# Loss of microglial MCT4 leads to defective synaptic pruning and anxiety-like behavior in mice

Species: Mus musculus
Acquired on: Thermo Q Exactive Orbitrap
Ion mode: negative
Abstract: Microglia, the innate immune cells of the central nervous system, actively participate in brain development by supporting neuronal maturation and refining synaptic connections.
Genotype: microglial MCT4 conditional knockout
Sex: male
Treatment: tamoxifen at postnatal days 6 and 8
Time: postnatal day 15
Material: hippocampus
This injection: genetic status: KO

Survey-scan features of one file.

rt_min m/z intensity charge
0.06 177.982 3.5e3 -
0.07 183.102 3.0e3 -
0.07 136.961 2.9e3 -
0.10 102.063 2.8e3 -
0.12 116.933 4.2e3 -
0.12 303.961 3.2e3 -
0.12 178.932 2.7e3 -
0.13 194.914 2.7e3 -
0.13 144.073 2.8e3 -
0.13 186.876 2.7e3 -
0.14 299.098 2.7e3 -
0.15 238.912 3.0e3 -
0.15 183.138 2.9e3 -
0.15 186.899 2.7e3 -
0.15 85.998 2.6e3 -
0.16 235.953 2.9e3 -
0.17 247.886 3.2e3 -
0.18 83.031 3.2e3 -
0.18 90.922 2.7e3 -
0.18 109.003 3.9e3 -
0.18 142.974 3.0e3 -
0.19 134.972 8.4e4 -
0.19 166.956 3.7e3 -
0.19 184.072 3.0e3 -
0.20 145.050 6.0e3 -
0.20 83.049 3.6e3 -
0.20 299.098 3.4e3 -
0.20 153.054 2.9e3 -
0.20 214.939 2.8e3 -
0.20 352.856 2.6e3 -
0.21 142.024 2.9e3 -
0.21 100.932 2.7e3 -
0.22 78.965 2.9e3 -
0.23 123.044 3.0e3 -
0.24 116.971 3.3e3 -
0.24 142.981 3.5e3 -
0.24 165.931 3.3e3 -
0.25 325.912 3.4e3 -
0.25 170.081 3.3e3 -
0.26 160.050 3.3e3 -
